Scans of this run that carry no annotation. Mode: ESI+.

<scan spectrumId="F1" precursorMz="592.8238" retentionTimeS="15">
<m_z>150.0135 164.0286 177.0245 177.0609 191.0415 191.0768 216.9218 584.3120 584.8111 592.8240</m_z>
<I>12 19 41 14 34 31 15 25 16 100</I>
</scan>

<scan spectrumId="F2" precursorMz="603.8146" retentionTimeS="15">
<m_z>164.0292 177.0253 177.0628 191.0411 191.0773 192.9992 200.0408 581.8354 582.3336 582.8367</m_z>
<I>35 100 39 98 88 35 32 53 76 47</I>
</scan>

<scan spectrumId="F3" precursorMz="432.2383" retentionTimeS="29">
<m_z>188.0607 206.0706 207.0541 224.0804 301.1451 302.1364 319.1546 320.1535 337.1656 338.1707</m_z>
<I>16 17 17 61 11 6 100 13 73 9</I>
</scan>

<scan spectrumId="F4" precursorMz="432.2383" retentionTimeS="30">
<m_z>160.0647 188.0596 189.0428 206.0695 207.0546 224.0806 301.1431 319.1535 320.1522 337.1654</m_z>
<I>8 8 8 24 16 53 13 100 12 60</I>
</scan>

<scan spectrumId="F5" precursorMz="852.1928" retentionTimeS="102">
<m_z>72.0809 132.1026 229.1544 230.1594 231.1704 232.1739 622.0286 623.0307</m_z>
<I>7 5 12 2 100 13 60 9</I>
</scan>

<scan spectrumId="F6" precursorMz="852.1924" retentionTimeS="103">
<m_z>72.0809 116.0709 132.1016 185.1647 229.1548 231.1707 232.1726 622.0294 623.0313</m_z>
<I>7 2 4 3 9 100 12 58 8</I>
</scan>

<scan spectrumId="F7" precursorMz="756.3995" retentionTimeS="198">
<m_z>110.0702 244.1276 263.1376 339.2004 382.1857 400.1960 466.2748 494.2695 495.2726 756.4001</m_z>
<I>13 8 19 14 11 22 30 70 18 100</I>
</scan>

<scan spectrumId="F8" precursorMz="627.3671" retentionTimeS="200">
<m_z>169.1324 183.1480 197.1273 211.1425 217.1170 310.2108 312.1901 318.1639 411.2580 627.3679</m_z>
<I>32 27 65 36 100 27 75 58 96 89</I>
</scan>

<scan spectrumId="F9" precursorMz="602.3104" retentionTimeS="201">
<m_z>86.0956 183.1119 200.1378 228.1328 244.0912 246.1429 340.1487 357.1749 359.1175 472.2012</m_z>
<I>40 31 29 100 69 29 34 61 30 39</I>
</scan>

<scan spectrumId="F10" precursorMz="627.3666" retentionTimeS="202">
<m_z>169.1326 183.1481 197.1273 211.1426 217.1169 310.2106 312.1901 318.1635 411.2578 627.3671</m_z>
<I>33 28 68 40 100 31 68 60 94 88</I>
</scan>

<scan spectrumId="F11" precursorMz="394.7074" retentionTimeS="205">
<m_z>84.0433 86.0955 102.0536 132.1004 197.1268 241.1272 258.1536 269.1218 286.1483 371.2366</m_z>
<I>53 67 50 50 32 100 48 40 89 79</I>
</scan>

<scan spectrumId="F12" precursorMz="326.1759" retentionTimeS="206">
<m_z>70.0642 84.0797 103.0530 120.0792 121.0818 129.1008 136.0747 217.1317 226.1530 310.1731</m_z>
<I>40 26 9 100 8 85 31 13 23 10</I>
</scan>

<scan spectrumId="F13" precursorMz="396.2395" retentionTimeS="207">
<m_z>70.0644 84.0429 86.0950 129.1003 131.1155 136.0735 226.1519 241.1258 279.1304 286.1468</m_z>
<I>49 31 100 96 32 35 30 42 29 33</I>
</scan>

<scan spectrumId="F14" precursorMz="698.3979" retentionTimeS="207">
<m_z>183.1465 211.1411 217.1151 268.1615 294.1765 312.1874 313.1904 318.1615 482.2904 528.2947</m_z>
<I>31 44 60 24 18 100 18 45 29 58</I>
</scan>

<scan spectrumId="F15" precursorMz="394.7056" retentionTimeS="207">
<m_z>70.0643 84.0797 86.0950 129.1003 131.1160 136.0736 226.1514 241.1253 279.1298 286.1472</m_z>
<I>46 31 89 100 31 34 30 26 30 22</I>
</scan>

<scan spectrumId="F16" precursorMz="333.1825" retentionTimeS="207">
<m_z>70.0643 84.0431 84.0794 86.0950 110.0694 120.0789 129.1003 176.1158 226.1157 263.1357</m_z>
<I>26 22 24 36 100 20 67 34 17 33</I>
</scan>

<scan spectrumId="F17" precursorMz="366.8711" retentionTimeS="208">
<m_z>70.0640 84.0794 125.0691 127.0842 129.1000 130.0631 159.0894 244.1618 256.1400 284.1355</m_z>
<I>22 41 21 20 100 22 44 27 38 42</I>
</scan>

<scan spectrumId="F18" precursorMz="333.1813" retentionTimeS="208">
<m_z>70.0639 84.0427 84.0791 86.0946 110.0689 120.0782 129.0997 176.1149 226.1144 263.1343</m_z>
<I>27 23 25 36 100 19 68 35 17 30</I>
</scan>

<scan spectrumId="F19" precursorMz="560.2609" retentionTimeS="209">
<m_z>70.0640 120.0783 141.0995 169.0939 217.1296 245.1089 246.1120 316.1597 392.1744 560.2611</m_z>
<I>6 13 26 39 7 100 13 9 10 14</I>
</scan>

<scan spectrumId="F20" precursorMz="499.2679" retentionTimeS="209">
<m_z>86.0947 102.0529 110.0688 129.0997 132.0992 197.1247 215.1351 231.0932 243.1295 263.1343</m_z>
<I>46 15 18 20 28 30 60 15 100 32</I>
</scan>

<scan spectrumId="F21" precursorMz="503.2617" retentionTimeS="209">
<m_z>86.0947 102.0528 132.0994 197.1249 215.1352 231.0932 243.1297 244.1326 259.0878 372.1698</m_z>
<I>31 15 28 28 60 14 100 15 11 11</I>
</scan>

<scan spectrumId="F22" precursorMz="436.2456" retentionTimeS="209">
<m_z>86.0947 129.0996 175.1159 183.1094 200.1362 216.0943 228.1301 244.0885 271.1716 288.1983</m_z>
<I>100 68 81 46 33 24 26 60 24 34</I>
</scan>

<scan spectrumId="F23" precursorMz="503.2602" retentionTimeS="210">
<m_z>86.0944 102.0524 132.0989 197.1242 215.1346 231.0927 243.1288 244.1319 259.0875 372.1689</m_z>
<I>35 17 31 29 62 15 100 14 12 12</I>
</scan>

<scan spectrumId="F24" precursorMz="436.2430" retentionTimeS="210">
<m_z>70.0638 84.0789 110.0687 120.0780 129.0993 166.0576 176.1142 226.1135 263.1333 264.1363</m_z>
<I>28 23 97 15 100 15 24 20 86 16</I>
</scan>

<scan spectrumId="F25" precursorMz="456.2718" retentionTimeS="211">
<m_z>70.0639 169.1295 197.1243 198.1195 226.1138 242.1444 243.1292 260.1543 340.1787 357.2061</m_z>
<I>24 26 40 41 81 54 48 30 27 100</I>
</scan>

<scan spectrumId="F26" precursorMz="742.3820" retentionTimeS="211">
<m_z>284.1186 383.1845 397.1992 434.2129 468.2732 496.2655 595.3306 622.0140 643.3150 742.3819</m_z>
<I>42 42 35 24 21 46 15 22 21 100</I>
</scan>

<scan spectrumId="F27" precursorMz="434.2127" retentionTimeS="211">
<m_z>70.0638 84.0789 110.0688 120.0780 129.0995 166.0577 176.1148 226.1140 251.1452 263.1336</m_z>
<I>33 25 100 18 89 15 26 20 13 75</I>
</scan>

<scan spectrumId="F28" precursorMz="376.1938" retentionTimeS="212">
<m_z>70.0639 84.0425 84.0789 86.0944 110.0687 129.0993 176.1145 197.1245 226.1141 263.1336</m_z>
<I>24 52 22 51 100 74 27 45 22 60</I>
</scan>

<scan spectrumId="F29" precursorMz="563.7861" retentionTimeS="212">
<m_z>86.0945 110.0686 129.0992 197.1243 200.1350 215.1346 263.1334 264.1365 400.1894 563.7873</m_z>
<I>22 24 26 28 22 67 100 18 15 20</I>
</scan>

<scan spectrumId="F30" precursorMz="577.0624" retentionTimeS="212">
<m_z>70.0636 84.0789 129.0992 221.0987 226.1507 249.0929 256.1391 279.1280 284.1336 377.1487</m_z>
<I>24 23 100 56 25 67 24 99 34 32</I>
</scan>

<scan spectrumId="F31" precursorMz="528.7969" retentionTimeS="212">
<m_z>70.0637 84.0788 86.0942 129.0994 181.0929 209.0877 279.1284 280.1313 438.2252 528.7961</m_z>
<I>16 12 11 44 16 13 100 16 17 9</I>
</scan>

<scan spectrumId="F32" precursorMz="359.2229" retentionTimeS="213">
<m_z>86.0949 87.0535 132.0996 138.0889 141.0998 155.1154 166.0836 183.1098 200.1360 201.1391</m_z>
<I>71 10 20 18 54 82 16 48 100 11</I>
</scan>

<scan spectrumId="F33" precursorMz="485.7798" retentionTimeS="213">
<m_z>72.0795 86.0948 175.1160 185.1618 200.1362 216.0941 226.0791 228.1302 244.0889 358.1302</m_z>
<I>35 83 71 100 25 30 28 29 88 37</I>
</scan>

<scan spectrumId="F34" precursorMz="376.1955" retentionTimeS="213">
<m_z>70.0642 84.0430 84.0791 86.0947 110.0692 120.0784 129.0996 176.1154 197.1256 263.1349</m_z>
<I>30 58 32 57 100 42 86 24 42 50</I>
</scan>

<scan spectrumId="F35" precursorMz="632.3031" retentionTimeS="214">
<m_z>102.0530 132.0997 197.1254 215.1355 225.1199 241.0779 243.1302 259.0884 354.1602 372.1706</m_z>
<I>34 29 44 100 30 27 97 42 33 46</I>
</scan>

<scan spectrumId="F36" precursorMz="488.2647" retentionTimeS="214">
<m_z>84.0431 86.0951 102.0532 181.0583 199.0686 200.1368 216.0950 226.0792 244.0897 294.1410</m_z>
<I>22 43 27 29 46 26 36 75 100 51</I>
</scan>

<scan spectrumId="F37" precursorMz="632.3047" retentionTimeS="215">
<m_z>102.0533 132.1000 197.1261 215.1362 225.1203 241.0786 243.1309 259.0890 354.1610 372.1716</m_z>
<I>34 30 44 100 31 28 98 40 30 44</I>
</scan>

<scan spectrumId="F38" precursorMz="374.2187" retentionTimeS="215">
<m_z>70.0641 84.0430 84.0792 86.0951 129.1003 136.0735 226.1155 256.1628 292.1611 340.1826</m_z>
<I>19 17 15 16 100 89 15 19 20 19</I>
</scan>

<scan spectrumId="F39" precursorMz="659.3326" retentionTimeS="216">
<m_z>70.0645 171.1111 217.1312 245.1113 246.1144 268.1629 387.2350 392.1774 489.2294 490.2324</m_z>
<I>6 5 22 100 13 11 4 7 19 5</I>
</scan>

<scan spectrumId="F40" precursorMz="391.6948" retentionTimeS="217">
<m_z>70.0645 84.0799 104.0512 120.0792 129.1004 136.0738 217.1312 226.1528 245.1254 310.1728</m_z>
<I>25 21 29 24 100 23 33 53 13 34</I>
</scan>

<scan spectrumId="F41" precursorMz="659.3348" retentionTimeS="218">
<m_z>70.0648 171.1115 217.1320 245.1121 246.1153 268.1637 387.2367 392.1793 489.2308 490.2343</m_z>
<I>6 5 22 100 13 11 4 7 18 5</I>
</scan>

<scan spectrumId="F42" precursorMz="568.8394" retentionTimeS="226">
<m_z>70.0657 129.1022 133.0609 213.0875 226.1198 230.1143 231.1174 339.2038 468.2466 469.2509</m_z>
<I>10 13 7 13 34 100 11 17 28 7</I>
</scan>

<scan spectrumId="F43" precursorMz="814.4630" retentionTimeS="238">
<m_z>211.1431 312.1897 330.2003 431.2469 482.2947 641.3822 642.3867 683.3699 811.4899 814.4625</m_z>
<I>35 100 96 42 44 67 31 32 35 36</I>
</scan>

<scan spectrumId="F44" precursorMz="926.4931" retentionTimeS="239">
<m_z>169.1326 197.1275 455.2631 554.3312 583.3208 682.3890 683.3922 827.4264 828.4293 926.4940</m_z>
<I>8 12 10 16 18 64 27 18 8 100</I>
</scan>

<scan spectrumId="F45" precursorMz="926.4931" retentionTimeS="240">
<m_z>169.1323 197.1272 245.1138 455.2621 554.3304 583.3196 682.3879 683.3909 827.4238 926.4926</m_z>
<I>9 14 8 10 16 19 63 26 17 100</I>
</scan>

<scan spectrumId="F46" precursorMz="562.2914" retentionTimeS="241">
<m_z>70.0650 120.0798 129.1015 217.1322 226.1539 263.1373 264.1403 326.1694 373.2207 536.2834</m_z>
<I>21 31 16 13 26 100 17 12 14 22</I>
</scan>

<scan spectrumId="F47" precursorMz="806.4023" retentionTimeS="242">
<m_z>217.1319 245.1118 246.1153 247.1420 392.1797 489.2305 490.2337 560.2673 562.2972 806.4027</m_z>
<I>14 100 13 10 9 41 12 14 9 15</I>
</scan>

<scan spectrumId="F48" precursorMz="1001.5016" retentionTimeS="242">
<m_z>230.1113 337.2208 365.2156 594.3199 595.3226 741.3881 744.4009 772.3970 773.3999 1001.5020</m_z>
<I>7 8 13 29 9 5 4 11 5 100</I>
</scan>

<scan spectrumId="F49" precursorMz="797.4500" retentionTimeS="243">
<m_z>169.1326 197.1271 455.2624 554.3298 583.3200 682.3875 683.3906 698.3826 699.3856 797.4503</m_z>
<I>22 30 26 36 34 73 31 54 21 100</I>
</scan>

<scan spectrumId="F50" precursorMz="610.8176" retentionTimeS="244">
<m_z>70.0649 120.0798 129.1008 217.1322 226.1536 245.1269 263.1371 264.1396 326.1688 389.2147</m_z>
<I>26 33 30 83 37 31 100 16 24 20</I>
</scan>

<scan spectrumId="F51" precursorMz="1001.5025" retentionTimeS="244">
<m_z>230.1117 337.2203 365.2148 594.3203 595.3238 741.3865 744.4034 772.3958 773.3983 1001.5040</m_z>
<I>10 10 15 31 9 5 4 12 4 100</I>
</scan>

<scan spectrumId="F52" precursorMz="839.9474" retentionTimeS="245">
<m_z>136.0749 147.0758 185.1638 213.1589 217.1323 244.1276 245.1290 360.1914 652.3409 839.9479</m_z>
<I>26 11 21 34 19 100 27 13 12 13</I>
</scan>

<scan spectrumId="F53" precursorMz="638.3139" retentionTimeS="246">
<m_z>120.0796 199.1066 217.1322 227.1011 245.1269 326.1691 374.1688 473.2366 491.2468 638.3142</m_z>
<I>25 30 42 100 52 45 82 35 37 61</I>
</scan>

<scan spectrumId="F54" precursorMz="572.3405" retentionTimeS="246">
<m_z>70.0648 169.1325 197.1272 217.1322 245.1269 279.1687 376.2207 473.2729 474.2762 572.3409</m_z>
<I>9 33 32 17 18 14 32 100 29 14</I>
</scan>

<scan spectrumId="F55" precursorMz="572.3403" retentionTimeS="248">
<m_z>70.0649 169.1325 197.1272 217.1322 245.1269 279.1686 376.2209 473.2730 474.2760 572.3408</m_z>
<I>13 35 32 21 19 17 35 100 29 12</I>
</scan>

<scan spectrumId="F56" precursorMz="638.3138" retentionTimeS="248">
<m_z>120.0796 199.1066 217.1321 227.1013 245.1270 326.1690 374.1689 473.2369 491.2469 638.3145</m_z>
<I>24 30 40 100 54 45 83 35 38 57</I>
</scan>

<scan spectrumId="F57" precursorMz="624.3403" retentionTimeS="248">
<m_z>86.0956 183.1111 201.1221 229.1171 477.9857 540.0016 558.0121 622.0247</m_z>
<I>2 2 8 3 4 10 4 100</I>
</scan>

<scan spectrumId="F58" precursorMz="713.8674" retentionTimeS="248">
<m_z>70.0648 120.0796 147.0751 219.1476 227.1014 244.1277 245.1299 247.1426 337.2223 365.2165</m_z>
<I>4 6 19 8 8 100 14 5 8 8</I>
</scan>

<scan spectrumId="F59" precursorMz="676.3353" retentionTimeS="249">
<m_z>70.0645 104.0511 120.0793 217.1316 226.1532 245.1267 263.1369 264.1401 360.1894 376.1657</m_z>
<I>11 12 18 29 19 30 100 17 18 14</I>
</scan>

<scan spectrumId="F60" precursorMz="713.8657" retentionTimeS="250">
<m_z>70.0650 120.0793 147.0744 219.1477 227.1010 244.1271 245.1289 281.1219 337.2206 365.2144</m_z>
<I>5 7 20 7 8 100 17 6 8 7</I>
</scan>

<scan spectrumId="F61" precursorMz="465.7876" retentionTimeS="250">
<m_z>86.0950 110.0700 130.0487 147.0750 178.1319 183.1469 211.1419 223.1533 251.1483 461.2829</m_z>
<I>39 74 100 87 36 65 70 98 97 70</I>
</scan>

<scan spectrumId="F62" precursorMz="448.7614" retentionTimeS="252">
<m_z>86.0953 116.0690 120.0796 136.0744 171.1478 217.1309 245.1269 342.1774 351.6755 427.2640</m_z>
<I>61 76 93 100 62 78 65 84 48 35</I>
</scan>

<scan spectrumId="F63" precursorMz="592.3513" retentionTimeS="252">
<m_z>86.0955 129.1005 136.0738 137.0772 193.0952 226.1159 249.1576 277.1520 340.1833 357.2105</m_z>
<I>13 15 100 8 17 8 19 7 6 13</I>
</scan>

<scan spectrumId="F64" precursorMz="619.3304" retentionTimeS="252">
<m_z>120.0797 217.1323 219.1477 220.1508 227.1009 245.1270 247.1423 326.1688 351.2003 540.0019</m_z>
<I>79 32 100 16 35 22 62 28 23 26</I>
</scan>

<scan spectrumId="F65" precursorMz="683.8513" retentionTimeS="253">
<m_z>120.0796 129.1012 169.0961 217.1320 219.1476 227.1011 245.1266 247.1423 318.1786 326.1692</m_z>
<I>67 20 19 33 100 28 23 80 19 27</I>
</scan>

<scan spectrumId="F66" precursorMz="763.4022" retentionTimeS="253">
<m_z>120.0802 147.0754 217.1323 227.1013 244.1274 245.1288 263.1370 337.2214 365.2144 609.3363</m_z>
<I>5 16 7 5 100 15 6 9 11 5</I>
</scan>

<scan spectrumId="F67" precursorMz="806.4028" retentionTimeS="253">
<m_z>169.0959 227.1010 316.1635 326.1689 491.2466 492.2497 542.2572 638.3140 641.3246 806.4028</m_z>
<I>22 43 12 37 75 21 12 12 21 100</I>
</scan>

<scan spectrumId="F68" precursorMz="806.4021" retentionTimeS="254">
<m_z>141.1009 169.0959 227.1009 316.1632 326.1689 491.2466 492.2496 542.2572 641.3247 806.4026</m_z>
<I>15 28 53 15 45 82 23 14 22 100</I>
</scan>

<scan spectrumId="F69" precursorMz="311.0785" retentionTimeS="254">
<m_z>92.0485 108.0433 154.0599 155.0675 156.0103 156.0757 173.0572 218.0214 245.1016 311.0789</m_z>
<I>20 37 11 8 42 100 8 8 13 20</I>
</scan>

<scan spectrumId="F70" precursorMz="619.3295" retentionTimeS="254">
<m_z>120.0796 217.1324 219.1474 227.1008 247.1423 311.0786 326.1684 477.9857 540.0021 558.0118</m_z>
<I>93 39 100 38 67 84 34 28 80 26</I>
</scan>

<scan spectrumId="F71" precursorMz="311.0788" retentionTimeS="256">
<m_z>92.0485 108.0435 154.0600 155.0677 156.0103 156.0757 173.0573 218.0218 245.1021 311.0790</m_z>
<I>22 41 12 9 40 100 7 7 12 16</I>
</scan>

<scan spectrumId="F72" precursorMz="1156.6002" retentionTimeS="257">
<m_z>197.1272 475.2192 554.3301 583.3199 603.2769 682.3877 683.3908 1007.5505 1057.5330 1156.6010</m_z>
<I>6 9 8 12 6 49 19 7 6 100</I>
</scan>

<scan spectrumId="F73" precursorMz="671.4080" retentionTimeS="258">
<m_z>120.0796 217.1317 245.1268 279.1686 360.1884 376.2210 377.2243 473.2730 474.2763 475.2788</m_z>
<I>4 7 9 6 6 19 5 100 29 5</I>
</scan>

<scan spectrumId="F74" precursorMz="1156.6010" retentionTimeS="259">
<m_z>197.1272 455.2632 475.2191 554.3304 583.3206 603.2769 682.3885 683.3914 1007.5506 1156.6012</m_z>
<I>8 6 11 10 14 7 53 21 7 100</I>
</scan>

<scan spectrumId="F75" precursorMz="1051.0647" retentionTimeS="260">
<m_z>229.1531 326.2059 327.2089 328.2114 340.1581 453.2426 778.4402 887.9678 888.4655 1051.0674</m_z>
<I>14 100 18 3 4 3 3 4 3 12</I>
</scan>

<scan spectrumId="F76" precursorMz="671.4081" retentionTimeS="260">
<m_z>120.0800 217.1320 245.1267 279.1687 326.2046 342.1788 360.1894 376.2211 473.2732 474.2769</m_z>
<I>6 9 10 6 5 5 6 18 100 28</I>
</scan>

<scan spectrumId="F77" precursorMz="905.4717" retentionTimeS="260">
<m_z>227.1012 245.1270 326.1696 491.2474 492.2502 570.2894 735.3670 736.3704 740.3936 905.4730</m_z>
<I>31 16 34 100 27 15 75 34 17 53</I>
</scan>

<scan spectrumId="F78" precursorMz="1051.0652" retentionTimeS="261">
<m_z>217.1333 229.1534 263.1380 326.2058 327.2083 340.1597 453.2426 887.9642 888.4686 1051.0663</m_z>
<I>3 14 3 100 18 3 3 4 3 12</I>
</scan>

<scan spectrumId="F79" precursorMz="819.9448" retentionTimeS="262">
<m_z>136.0748 147.0756 213.1591 244.1280 245.1306 299.1333 337.2221 365.2158 609.3386 655.3378</m_z>
<I>4 14 5 100 15 4 6 7 5 4</I>
</scan>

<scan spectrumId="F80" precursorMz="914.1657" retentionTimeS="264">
<m_z>136.0748 213.1592 215.1383 216.1416 308.1958 316.1851 326.2069 537.3010 638.3479 852.4769</m_z>
<I>9 12 100 14 9 13 11 9 19 10</I>
</scan>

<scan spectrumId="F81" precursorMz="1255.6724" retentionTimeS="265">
<m_z>455.2637 475.2208 583.3224 584.3253 781.4590 782.4615 1057.5367 1058.5399 1059.5408 1255.6725</m_z>
<I>12 14 42 14 64 29 78 44 18 100</I>
</scan>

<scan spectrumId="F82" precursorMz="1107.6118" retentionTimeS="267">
<m_z>213.1593 229.1541 326.2067 327.2103 340.1602 453.2452 944.5121 945.0111 945.5135 1107.6129</m_z>
<I>3 14 100 19 4 3 5 6 3 14</I>
</scan>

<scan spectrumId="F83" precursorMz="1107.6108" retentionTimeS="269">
<m_z>213.1600 229.1542 326.2072 327.2102 340.1609 453.2460 778.4485 944.5117 945.0114 1107.6115</m_z>
<I>3 14 100 19 3 3 3 5 4 13</I>
</scan>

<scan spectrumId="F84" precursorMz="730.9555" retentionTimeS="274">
<m_z>169.1342 197.1292 231.1712 310.2145 510.8057 559.3314 559.8341 615.8732 616.3763 730.9567</m_z>
<I>100 78 23 19 21 23 18 32 22 42</I>
</scan>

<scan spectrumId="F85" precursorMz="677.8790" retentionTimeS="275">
<m_z>150.0591 171.1501 199.1093 199.1451 227.1038 249.1279 342.1831 455.2667 475.2242 583.3271</m_z>
<I>37 57 27 100 58 27 28 32 28 64</I>
</scan>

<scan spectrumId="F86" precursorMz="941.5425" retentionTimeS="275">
<m_z>136.0762 181.0981 231.1712 292.1307 421.1739 441.3098 730.3805 730.9573 825.9597 941.5435</m_z>
<I>45 29 20 87 69 28 22 21 17 100</I>
</scan>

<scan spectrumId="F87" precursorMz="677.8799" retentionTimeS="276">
<m_z>150.0592 171.1502 199.1093 199.1454 227.1040 326.1731 342.1835 455.2684 475.2245 583.3278</m_z>
<I>38 61 33 100 69 24 31 31 26 55</I>
</scan>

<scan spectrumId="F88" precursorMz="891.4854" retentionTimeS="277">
<m_z>227.1039 296.1991 326.1729 331.1637 475.2245 583.3273 626.3547 707.4133 725.4232 726.4256</m_z>
<I>54 39 40 34 80 71 37 41 100 40</I>
</scan>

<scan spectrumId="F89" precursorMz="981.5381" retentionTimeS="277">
<m_z>226.1204 229.1566 245.1165 326.2095 327.2119 340.1626 453.2483 583.3260 818.4393 818.9358</m_z>
<I>4 17 8 100 18 10 5 4 6 5</I>
</scan>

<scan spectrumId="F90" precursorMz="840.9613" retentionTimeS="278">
<m_z>227.1047 296.1993 326.1728 395.2682 475.2263 525.3077 583.3287 606.3663 624.3770 625.3795</m_z>
<I>100 52 57 30 93 41 79 32 83 29</I>
</scan>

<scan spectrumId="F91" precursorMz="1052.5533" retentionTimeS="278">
<m_z>227.1044 326.1737 491.2539 492.2572 562.3062 735.3768 736.3803 806.4146 887.4734 1052.5540</m_z>
<I>24 31 100 28 19 96 43 28 18 88</I>
</scan>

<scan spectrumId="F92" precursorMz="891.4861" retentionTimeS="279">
<m_z>197.1303 227.1052 230.1153 296.1991 326.1732 340.1647 455.2683 475.2260 583.3286 725.4260</m_z>
<I>47 80 46 79 64 45 45 82 100 100</I>
</scan>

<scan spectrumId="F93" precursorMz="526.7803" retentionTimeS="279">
<m_z>120.0815 166.0877 169.0987 199.1094 217.1352 219.1508 227.1046 245.1301 247.1461 471.2285</m_z>
<I>100 41 19 23 47 37 50 36 28 16</I>
</scan>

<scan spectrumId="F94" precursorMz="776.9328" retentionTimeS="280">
<m_z>199.1097 227.1048 249.1287 298.1792 326.1741 397.2482 455.2697 475.2261 496.3177 583.3288</m_z>
<I>41 100 22 43 50 53 24 70 59 54</I>
</scan>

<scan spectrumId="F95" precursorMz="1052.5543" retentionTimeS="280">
<m_z>227.1047 326.1741 471.2278 491.2546 492.2576 570.2968 735.3779 736.3809 806.4159 1052.5554</m_z>
<I>26 33 16 100 27 19 87 38 25 66</I>
</scan>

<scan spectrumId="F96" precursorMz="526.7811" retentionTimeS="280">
<m_z>70.0659 120.0814 166.0878 169.0988 199.1100 217.1354 219.1518 227.1046 245.1308 247.1455</m_z>
<I>18 100 35 20 21 43 36 44 34 23</I>
</scan>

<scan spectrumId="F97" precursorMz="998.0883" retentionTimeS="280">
<m_z>101.0715 245.1150 249.1618 258.1110 277.1573 405.2168 441.3109 534.2604 843.4692 998.0878</m_z>
<I>21 25 25 38 21 55 32 54 17 100</I>
</scan>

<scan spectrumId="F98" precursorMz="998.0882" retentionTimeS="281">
<m_z>211.1465 245.1162 249.1631 258.1098 277.1581 405.2173 441.3122 534.2624 583.3305 998.0850</m_z>
<I>24 55 31 39 25 54 30 51 23 100</I>
</scan>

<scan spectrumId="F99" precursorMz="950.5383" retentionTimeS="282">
<m_z>199.1096 227.1051 265.1567 326.1746 475.2276 491.2561 583.3307 638.3270 646.8973 838.5112</m_z>
<I>27 100 24 77 38 70 28 24 26 27</I>
</scan>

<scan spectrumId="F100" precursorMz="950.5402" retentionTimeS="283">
<m_z>199.1098 227.1055 245.1258 265.1580 326.1758 491.2556 583.3312 646.8981 647.3994 735.3819</m_z>
<I>28 100 22 27 66 71 25 26 22 19</I>
</scan>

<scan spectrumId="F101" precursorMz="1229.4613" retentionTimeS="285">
<m_z>231.1740 441.3130 530.3007 643.3881 681.9208 730.9652 731.4660 1151.7113 1151.9760 1152.3087</m_z>
<I>71 86 58 82 62 100 64 91 88 67</I>
</scan>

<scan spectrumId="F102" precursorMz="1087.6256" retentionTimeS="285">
<m_z>229.1580 326.2126 327.2159 340.1672 453.2531 778.4576 864.4700 924.5241 925.0236 984.5740</m_z>
<I>14 100 19 7 5 3 3 3 3 3</I>
</scan>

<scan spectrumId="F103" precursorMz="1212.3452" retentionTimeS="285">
<m_z>245.1170 246.1210 326.2133 355.1665 455.2719 583.3336 584.3347 827.4428 828.4443 1032.6251</m_z>
<I>100 12 17 6 11 40 13 19 10 8</I>
</scan>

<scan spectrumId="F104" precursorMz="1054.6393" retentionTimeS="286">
<m_z>136.0778 199.1840 227.1793 292.1341 421.1787 441.3145 518.3057 647.3504 648.3534 1054.6399</m_z>
<I>24 16 30 32 28 27 20 55 21 100</I>
</scan>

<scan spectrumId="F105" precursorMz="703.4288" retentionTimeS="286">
<m_z>86.0977 136.0776 181.1001 199.1839 227.1793 231.1743 258.1135 292.1342 421.1807 647.3497</m_z>
<I>100 82 25 77 80 85 28 71 42 43</I>
</scan>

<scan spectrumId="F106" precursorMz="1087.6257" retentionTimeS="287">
<m_z>229.1588 326.2130 327.2158 340.1664 453.2543 778.4588 864.4678 924.5228 925.0256 984.5720</m_z>
<I>14 100 18 7 4 3 3 3 3 3</I>
</scan>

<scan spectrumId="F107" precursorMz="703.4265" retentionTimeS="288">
<m_z>70.0663 86.0975 136.0775 183.1516 199.1838 227.1786 231.1740 292.1325 421.1777 647.3508</m_z>
<I>31 100 91 29 86 89 88 67 47 40</I>
</scan>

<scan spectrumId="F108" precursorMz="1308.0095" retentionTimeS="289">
<m_z>227.1056 326.1758 441.3141 455.2713 475.2290 476.2313 583.3319 584.3359 1057.5532 1058.5569</m_z>
<I>31 35 17 17 100 21 62 20 37 20</I>
</scan>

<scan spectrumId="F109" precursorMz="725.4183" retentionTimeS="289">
<m_z>136.0776 185.1673 213.1628 217.1363 226.1203 229.1592 326.2118 327.2167 340.1655 453.2508</m_z>
<I>15 17 15 13 18 46 100 18 36 17</I>
</scan>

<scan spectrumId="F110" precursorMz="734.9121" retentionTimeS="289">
<m_z>70.0664 120.0821 166.0878 199.1102 227.1053 265.1582 326.1751 416.2530 491.2554 663.4054</m_z>
<I>19 15 16 36 100 25 38 16 37 16</I>
</scan>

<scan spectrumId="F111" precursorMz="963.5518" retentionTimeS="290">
<m_z>86.0979 136.0771 169.1354 197.1311 211.1464 231.1730 299.2112 470.3037 928.5088 929.0115</m_z>
<I>73 87 68 62 49 100 53 56 58 51</I>
</scan>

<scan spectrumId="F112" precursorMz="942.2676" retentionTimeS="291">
<m_z>227.1056 296.2016 326.1750 455.2711 475.2280 583.3309 584.3337 638.3589 838.4460 838.9461</m_z>
<I>76 33 53 39 95 100 35 35 42 40</I>
</scan>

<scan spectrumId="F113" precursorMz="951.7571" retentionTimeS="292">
<m_z>136.0774 226.1218 233.1316 261.1272 340.1660 453.2529 555.7786 781.9026 838.4459 838.9466</m_z>
<I>47 48 49 75 100 52 58 49 57 51</I>
</scan>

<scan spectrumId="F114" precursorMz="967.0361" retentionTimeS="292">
<m_z>227.1055 235.1467 249.1306 326.1756 342.1851 455.2707 475.2282 583.3310 584.3342 638.3588</m_z>
<I>79 31 29 49 30 39 96 100 38 41</I>
</scan>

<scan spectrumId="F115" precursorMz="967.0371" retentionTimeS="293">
<m_z>227.1060 235.1478 249.1307 326.1762 342.1861 455.2707 475.2289 583.3318 584.3350 638.3599</m_z>
<I>73 31 32 46 28 35 94 100 36 38</I>
</scan>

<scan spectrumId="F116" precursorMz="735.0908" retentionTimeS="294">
<m_z>150.0602 199.1110 227.1061 249.1300 326.1756 342.1872 455.2714 475.2285 583.3323 584.3327</m_z>
<I>45 36 67 39 26 38 48 37 100 38</I>
</scan>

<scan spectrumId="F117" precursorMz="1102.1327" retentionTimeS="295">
<m_z>227.1059 326.1758 475.2284 476.2315 583.3315 584.3342 751.4442 1046.6401 1057.5532 1058.5565</m_z>
<I>37 35 100 25 37 12 11 11 38 22</I>
</scan>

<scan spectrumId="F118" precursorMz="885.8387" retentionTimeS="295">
<m_z>227.1057 296.2007 326.1761 453.2527 455.2705 475.2292 566.3370 567.3402 583.3311 584.3359</m_z>
<I>75 32 47 34 38 91 86 32 100 39</I>
</scan>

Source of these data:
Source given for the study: food metagenome
Mass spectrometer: maXis
Preparation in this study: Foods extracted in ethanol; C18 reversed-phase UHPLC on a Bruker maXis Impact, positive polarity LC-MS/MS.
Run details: method: C18 RP-UHPLC, positive mode, maXis Impact; material: food; dose: 10x dilution; extract: ethanol
Title: FOOD Project - Plate 1
